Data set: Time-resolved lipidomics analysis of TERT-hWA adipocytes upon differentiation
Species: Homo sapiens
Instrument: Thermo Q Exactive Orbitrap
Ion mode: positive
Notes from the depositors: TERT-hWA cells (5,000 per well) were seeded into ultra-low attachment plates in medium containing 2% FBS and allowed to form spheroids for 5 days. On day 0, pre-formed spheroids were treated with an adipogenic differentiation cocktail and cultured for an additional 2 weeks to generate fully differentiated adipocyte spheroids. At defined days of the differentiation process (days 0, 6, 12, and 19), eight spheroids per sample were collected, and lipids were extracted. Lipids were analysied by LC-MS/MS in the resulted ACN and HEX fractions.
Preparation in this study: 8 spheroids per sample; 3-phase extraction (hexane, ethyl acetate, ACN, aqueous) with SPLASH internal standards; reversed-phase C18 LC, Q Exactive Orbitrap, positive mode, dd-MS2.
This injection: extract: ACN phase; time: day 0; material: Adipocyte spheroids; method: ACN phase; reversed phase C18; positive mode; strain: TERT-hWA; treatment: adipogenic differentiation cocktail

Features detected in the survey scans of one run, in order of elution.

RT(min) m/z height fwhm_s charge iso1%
1.21 366.3009 3.9e4 35 - -
1.26 334.2951 1.4e5 16 - -
1.26 352.2848 1.3e5 24 - -
1.26 294.2408 1.0e5 16 - -
1.26 476.2604 9.2e4 16 - -
1.26 338.7964 9.1e4 32 - -
1.26 289.2163 8.8e4 27 - -
1.26 270.2430 8.8e4 16 - -
1.26 396.7550 7.8e4 24 - -
1.26 440.2648 7.0e4 11 - -
1.26 254.2479 6.0e4 19 - -
1.26 305.2109 5.9e4 33 - -
1.26 370.2954 5.1e4 22 - -
1.26 328.2848 3.8e4 49 - -
1.26 394.7926 3.8e4 16 - -
1.26 286.9584 2.9e4 35 - -
1.30 432.2817 1.6e5 11 - -
1.30 285.1850 1.2e5 8 - -
1.30 257.2112 6.4e4 19 - -
1.30 354.2638 6.4e4 33 - -
1.30 283.1903 5.2e4 30 - -
1.30 408.7811 4.9e4 33 - -
1.30 317.3165 4.3e4 35 - -
1.30 283.2262 4.1e4 89 - -
1.30 292.2259 4.0e4 24 - -
1.30 538.7998 3.3e4 19 - -
1.30 422.7695 3.1e4 110 - -
1.30 336.8517 3.0e4 57 - -
1.30 297.2051 3.0e4 16 - -
1.35 280.8379 1.3e5 62 - -
1.35 370.2587 8.3e4 19 - -
1.35 565.3537 7.8e4 11 - -
1.35 350.2690 7.5e4 27 - -
1.35 328.2481 7.2e4 30 - -
1.35 330.2639 6.2e4 46 - -
1.35 295.2267 4.6e4 89 - -
1.35 352.2481 2.7e4 24 - -
1.35 360.2746 2.6e4 24 - -
1.39 543.3411 1.0e5 8 - -
1.39 325.1998 9.2e4 19 - -
1.39 356.2430 7.8e4 30 - -
1.39 343.1318 7.8e4 14 - -
1.39 323.2202 7.6e4 41 - -
1.39 368.2797 6.6e4 32 - -
1.39 350.8221 4.5e4 265 - -
1.39 345.2402 3.2e4 11 - -
1.39 374.2540 2.4e4 22 - -
1.44 480.3537 8.7e4 166 - -
1.44 337.2354 7.9e4 16 - -
1.44 376.3060 7.6e4 11 - -
1.44 287.2006 7.3e4 38 - -
1.44 348.8254 5.9e4 359 - -
1.44 253.1623 5.2e4 8 - -
1.44 332.2587 4.4e4 13 - -
1.44 398.2899 3.9e4 22 - -
1.44 346.2955 3.8e4 22 - -
1.44 267.2319 2.3e4 51 - -
1.48 293.2100 7.3e4 35 - -
1.48 342.3005 6.8e4 241 - -
1.48 320.2433 6.6e4 13 - -
1.48 316.2849 6.6e4 35 - -
1.48 477.3016 5.9e4 11 - -
1.48 364.8105 5.8e4 227 - -
1.48 277.2162 5.5e4 24 - -
1.48 331.2248 2.3e4 24 - -
1.48 476.7693 1.9e4 27 - -
1.53 430.2594 1.6e5 8 - -
1.53 277.1800 1.3e5 11 - -
1.53 365.1363 1.2e5 11 - -
1.53 364.2844 5.3e4 19 - -
1.53 271.1153 3.8e4 11 - -
1.53 367.2462 3.4e4 27 - -
1.53 468.2598 2.8e4 19 - -
1.53 336.2534 2.5e4 21 - -
1.53 273.8613 2.4e4 83 - -
1.53 284.8381 1.9e4 21 - -
1.57 384.2749 1.3e5 11 - -
1.57 429.3015 1.3e5 8 - -
1.57 451.3142 1.2e5 11 - -
1.57 339.2168 1.2e5 11 - -
1.57 382.2590 8.6e4 8 - -
1.57 271.1906 6.1e4 11 - -
1.57 449.3275 4.1e4 11 - -
1.57 278.2119 3.0e4 11 - -
1.57 488.7982 2.1e4 43 - -
1.62 556.2831 1.3e5 8 - -
1.62 307.1884 1.1e5 11 - -
1.62 378.3218 8.2e4 8 - -
1.62 265.2165 7.7e4 16 - -
1.62 278.8935 6.8e4 139 - -
1.62 310.2743 5.2e4 11 - -
1.66 380.2232 4.8e4 13 - -
1.66 286.3108 4.7e4 11 - -
1.66 398.1741 4.0e4 11 - -
1.66 277.1626 2.4e4 11 - -
1.71 369.3478 1.5e5 11 - -
1.71 372.2748 1.2e5 11 - -
1.71 415.1062 9.8e4 13 - -
1.71 288.2536 9.5e4 11 - -
1.71 425.1351 9.5e4 13 - -
1.71 477.0971 7.5e4 13 - -
1.71 704.5164 6.5e4 11 - -
1.71 251.2006 6.4e4 32 - -
1.71 412.3064 6.1e4 13 - -
1.71 499.0792 5.0e4 13 - -
1.71 493.1226 5.0e4 13 - -
1.71 289.1789 3.3e4 11 - -
1.71 290.2328 3.2e4 16 - -
1.75 660.4903 8.8e4 11 - -
1.75 343.2590 8.4e4 11 - -
1.75 529.3829 7.3e4 11 - -
1.75 314.3055 6.1e4 13 - -
1.75 286.2743 3.9e4 51 - -
1.75 422.8094 2.1e4 21 - -
1.75 302.2692 1.7e4 21 - -
1.80 507.3696 1.3e5 11 2 47
1.80 416.2681 1.3e5 11 - -
1.80 616.4638 1.1e5 11 - -
1.80 368.3163 3.1e4 43 - -
1.80 345.2399 2.3e4 16 - -
1.84 460.2941 1.6e5 8 - -
1.84 572.4373 1.1e5 13 - -
1.84 324.2533 9.3e4 13 - -
1.84 334.2742 3.2e4 32 - -
1.84 319.2845 2.9e4 27 - -
1.84 404.8390 2.2e4 29 - -
1.84 365.3458 1.7e4 19 - -
1.89 368.2925 1.3e5 11 - -
1.89 528.4113 1.2e5 13 - -
1.89 306.8519 1.1e5 278 - -
1.89 500.2778 8.6e4 16 - -
1.89 352.2483 7.9e4 11 - -
1.89 542.3249 7.7e4 13 - -
1.89 310.2015 7.6e4 8 - -
1.89 430.8409 6.6e4 232 - -
1.89 366.2641 4.6e4 21 - -
1.89 338.2320 4.1e4 13 - -
1.89 746.5272 4.0e4 14 - -
1.89 482.8557 3.7e4 158 - -
1.89 470.3334 3.7e4 13 - -
1.89 285.1311 3.0e4 11 - -
1.89 269.1938 2.6e4 19 - -
1.89 322.2729 2.5e4 22 - -
1.89 420.8250 2.2e4 35 - -
1.89 682.8064 1.9e4 19 - -
1.93 484.3851 1.4e5 14 - -
1.93 864.6258 1.0e5 11 - -
1.93 281.1730 9.3e4 11 - -
1.93 276.2172 5.1e4 13 - -
1.93 399.1784 5.0e4 19 - -
1.93 346.8804 4.6e4 185 - -
1.93 702.5008 4.2e4 13 - -
1.93 294.8784 3.4e4 144 - -
1.93 273.2212 2.8e4 16 - -
1.93 374.3268 2.6e4 35 - -
1.93 474.7721 2.4e4 35 - -
1.93 360.2382 2.4e4 56 - -
1.93 306.1914 2.2e4 38 - -
1.98 273.1850 1.5e5 13 - -
1.98 440.3588 1.5e5 13 - -
1.98 320.2584 1.4e5 11 - -
1.98 318.2430 9.0e4 16 - -
1.98 658.4743 8.5e4 8 - -
1.98 318.3006 6.9e4 11 - -
1.98 300.8222 2.9e4 96 - -
1.98 382.8373 2.7e4 99 - -
2.02 428.3377 1.6e5 11 - -
2.02 614.4481 1.1e5 11 - -
2.02 426.8017 2.4e4 37 - -
2.07 570.4222 1.7e5 11 1 29
2.07 396.3325 1.3e5 19 - -
2.07 275.2373 1.1e5 11 - -
2.07 338.3056 1.0e5 8 - -
2.07 372.3111 4.9e4 27 - -
2.07 344.2798 4.3e4 67 - -
2.07 602.4293 3.9e4 32 2 69
2.07 318.1663 2.5e4 144 - -
2.07 629.3701 2.0e4 27 - -
2.11 352.3061 1.4e5 16 - -
2.11 384.3111 1.4e5 11 - -
2.11 398.2906 1.4e5 11 - -
2.11 766.5319 6.7e4 11 - -
2.11 468.3088 5.5e4 11 - -
2.11 429.1218 4.5e4 16 - -
2.11 335.2792 4.3e4 29 - -
2.11 317.2097 3.0e4 13 - -
2.11 394.2388 2.9e4 13 - -
2.11 326.2539 1.9e4 35 - -
2.15 305.2688 1.2e5 16 - -
2.15 439.1507 7.4e4 19 - -
2.15 558.4031 6.0e4 29 2 66
2.15 536.3905 5.7e4 27 - -
2.15 491.1127 5.5e4 16 - -
2.15 507.1385 4.8e4 13 - -
2.15 580.4166 4.8e4 24 2 78
2.15 340.2848 4.5e4 19 - -
2.15 513.0950 3.2e4 13 - -
2.15 575.1258 2.3e4 11 - -
2.20 383.2218 1.4e5 8 - -
2.20 332.3313 1.4e5 11 1 32
2.20 390.2853 1.3e5 16 - -
2.20 418.2590 1.3e5 8 - -
2.20 288.9221 1.3e5 256 - -
2.20 367.2094 7.3e4 13 - -
2.20 362.2539 7.1e4 16 - -
2.20 514.3772 6.7e4 29 2 72
2.20 309.2833 5.2e4 19 - -
2.20 298.2743 3.8e4 69 - -
2.20 284.2221 3.2e4 16 - -
2.20 624.9448 2.4e4 16 - -
2.24 374.2691 1.2e5 11 - -
2.24 329.2111 1.2e5 11 - -
2.24 253.2161 5.5e4 21 - -
2.24 362.8660 5.0e4 120 - -
2.24 466.3745 4.8e4 16 - -
2.24 391.1077 4.0e4 19 - -
2.24 436.7975 2.8e4 104 - -
2.24 370.3317 2.4e4 24 - -
2.24 351.2505 2.0e4 32 - -
2.29 264.2535 1.6e5 19 - -
2.29 258.2794 1.5e5 16 - -
2.29 422.3481 1.1e5 13 - -
2.29 261.2426 9.8e4 21 - -
2.29 278.2692 6.7e4 21 - -
2.29 294.8659 6.5e4 220 - -
2.29 586.4530 4.5e4 11 - -
2.29 340.2484 3.7e4 19 - -
2.29 492.8657 3.6e4 19 - -
2.29 280.0970 2.7e4 190 - -
2.33 284.8700 1.3e5 238 - -
2.33 262.8881 1.0e5 201 - -
2.33 529.3826 9.8e4 16 - -
2.33 376.2848 8.7e4 16 - -
2.33 542.4270 5.6e4 11 - -
2.33 470.3509 5.2e4 43 2 54
2.33 414.8683 4.2e4 209 - -
2.33 313.2155 3.9e4 19 - -
2.33 310.8510 3.2e4 142 - -
2.33 388.3424 1.8e4 29 - -
2.38 378.3216 1.4e5 13 - -
2.38 507.3694 1.2e5 11 - -
2.38 808.5422 9.1e4 11 - -
2.38 350.2904 8.6e4 11 - -
2.38 448.3383 5.6e4 35 - -
2.38 404.2648 1.9e4 72 - -
2.42 485.3566 1.4e5 11 - -
2.42 764.5161 1.1e5 11 - -
2.42 498.4005 6.0e4 16 - -
2.42 258.2430 4.1e4 16 - -
2.42 834.6154 2.9e4 35 - -
2.42 432.8377 2.0e4 21 - -
2.46 720.4899 9.5e4 11 - -
2.46 492.3643 6.4e4 40 - -
2.46 454.3745 5.4e4 16 - -
2.46 334.2951 3.6e4 27 - -
2.46 384.2747 3.4e4 19 - -
2.46 432.7985 3.2e4 233 - -
2.46 366.2639 2.7e4 21 - -
2.46 368.8097 2.5e4 99 - -
2.46 554.7857 1.9e4 27 - -
2.51 418.2954 1.0e5 8 - -
2.51 584.4376 7.2e4 11 - -
2.51 358.3682 5.0e4 11 - -
2.51 322.2728 2.9e4 16 - -
2.51 430.8541 2.2e4 83 - -
2.51 314.2325 2.2e4 43 - -
2.51 251.1279 2.1e4 24 - -
2.55 820.5997 1.4e5 13 - -
2.55 412.3061 5.8e4 16 - -
2.55 336.2905 4.6e4 56 - -
2.55 410.3480 4.5e4 13 - -
2.55 309.2041 4.4e4 27 - -
2.55 446.8264 3.0e4 139 - -
2.55 296.8627 2.6e4 72 - -
2.55 292.2120 1.7e4 21 - -
2.60 540.4116 1.0e5 11 - -
2.60 368.2799 6.3e4 16 - -
2.60 356.3889 5.9e4 16 - -
2.60 524.2989 5.7e4 11 - -
2.60 419.2772 5.3e4 8 - -
2.60 348.3109 4.5e4 29 - -
2.60 405.2639 1.9e4 35 - -
2.60 267.2319 1.8e4 21 - -
2.64 356.9096 7.3e4 232 - -
2.64 385.1784 6.5e4 21 - -
2.64 341.2666 6.3e4 11 - -
2.64 790.5891 4.0e4 40 - -
2.64 366.3218 3.3e4 29 - -
2.64 306.2644 2.8e4 24 - -
2.64 311.2205 2.7e4 11 - -
2.64 269.1748 2.4e4 51 - -
2.64 470.8126 2.4e4 85 - -
2.64 290.1348 2.1e4 37 - -
2.69 496.3851 1.3e5 13 - -
2.69 380.2798 9.9e4 13 - -
2.69 424.8973 6.2e4 326 - -
2.69 352.2483 5.6e4 13 - -
2.69 746.5629 5.4e4 59 - -
2.69 504.3062 4.8e4 13 - -
2.69 375.2511 4.7e4 11 - -
2.69 285.2426 3.0e4 86 - -
2.69 276.2618 2.5e4 16 - -
2.69 550.8438 2.5e4 99 - -
2.69 504.7844 2.2e4 93 - -
2.69 330.2279 2.1e4 37 - -
2.73 331.2243 1.2e5 13 - -
2.73 326.2691 1.1e5 13 - -
2.73 354.3006 1.1e5 13 - -
2.73 496.8266 2.6e4 75 - -
2.78 702.5370 7.1e4 61 1 43
2.78 378.8384 3.8e4 179 - -
2.78 385.8732 2.5e4 40 - -
2.82 452.3583 1.4e5 13 - -
2.82 450.3217 9.4e4 158 - -
2.82 532.3521 9.4e4 11 - -
2.82 515.3844 6.4e4 11 - -
2.82 298.3470 5.1e4 123 - -
2.82 516.3894 4.5e4 16 - -
2.82 514.8145 2.7e4 80 - -
2.82 582.8018 2.0e4 43 - -
2.87 452.3375 1.2e5 120 - -
2.87 508.3417 8.0e4 16 - -
2.87 472.3640 3.7e4 16 - -
2.87 283.1907 2.3e4 19 - -
2.91 372.8821 8.7e4 276 - -
2.91 546.3565 5.1e4 13 - -
2.91 418.3532 4.5e4 13 - -
2.91 428.3378 2.6e4 16 - -
2.91 294.1916 1.9e4 35 - -
2.95 408.3324 1.6e5 13 - -
2.95 343.2271 1.0e5 8 - -
2.95 362.8532 5.5e4 241 - -
2.95 380.1988 4.1e4 131 - -
2.95 252.0503 3.1e4 21 - -
2.95 364.1754 3.0e4 67 - -
2.95 619.4448 2.7e4 16 - -
2.95 708.8208 2.1e4 34 - -
2.95 564.8151 1.9e4 19 - -
3.00 378.3005 4.6e4 16 - -
3.00 321.2409 2.8e4 16 - -
3.00 486.7978 2.3e4 109 - -
3.00 267.1205 1.9e4 29 - -
3.00 770.8520 1.7e4 16 - -
3.04 399.3585 1.3e5 11 - -
3.04 400.3426 1.2e5 16 1 21
3.04 698.7927 2.6e4 48 - -
3.04 384.3112 2.3e4 13 - -
3.04 296.8628 2.0e4 32 - -
3.09 560.8724 2.8e4 139 - -
3.09 375.0667 2.6e4 93 - -
3.09 252.1811 2.6e4 107 - -
3.09 267.1595 2.1e4 13 - -
3.09 500.7866 2.0e4 69 - -
3.09 510.8159 1.8e4 45 - -
3.13 392.3370 5.9e4 16 - -
3.13 615.4875 5.8e4 96 - -
3.13 428.3742 4.6e4 24 - -
3.13 659.5137 4.0e4 88 - -
3.18 501.2641 9.0e4 8 - -
3.18 401.2325 7.6e4 11 - -
3.18 538.7999 2.4e4 37 - -
3.18 308.2071 2.2e4 64 - -
3.18 554.7854 2.1e4 34 - -
3.18 326.2543 1.9e4 21 - -
3.18 408.7811 1.8e4 29 - -
3.22 376.1909 1.5e5 11 - -
3.22 571.4614 8.0e4 134 - -
3.22 394.2956 3.8e4 29 - -
3.22 576.8446 3.7e4 284 - -
3.22 366.2641 3.0e4 29 - -
3.26 399.3946 1.2e5 13 - -
3.26 329.2450 1.1e5 8 - -
3.26 320.2795 8.0e4 19 - -
3.26 457.2779 2.5e4 77 - -
3.26 399.1780 2.4e4 32 - -
3.26 426.8017 2.1e4 40 - -
3.31 376.3187 1.1e5 13 - -
3.31 348.3109 6.4e4 16 - -
3.31 259.2055 4.7e4 205 - -
3.31 451.3252 2.8e4 75 - -
3.31 537.1666 2.3e4 32 - -
3.35 550.3752 1.6e5 16 - -
3.35 529.3460 1.0e5 11 - -
3.35 516.3907 1.0e5 11 - -
3.35 351.3301 9.1e4 118 - -
3.35 518.3228 7.7e4 16 - -
3.35 609.3403 7.4e4 16 - -
3.35 671.3303 5.6e4 13 - -
3.35 677.3267 4.6e4 11 - -
3.35 555.3969 4.4e4 16 - -
3.35 290.2771 4.0e4 59 - -
3.35 306.1914 2.5e4 88 - -
3.35 629.3699 2.0e4 48 - -
3.40 378.3580 1.6e5 141 - -
3.40 374.3031 1.4e5 11 - -
3.40 397.3792 1.2e5 13 - -
3.40 687.3568 1.1e5 13 - -
3.40 365.3455 1.0e5 13 - -
3.40 544.3372 1.0e5 13 - -
3.40 567.3556 1.0e5 13 - -
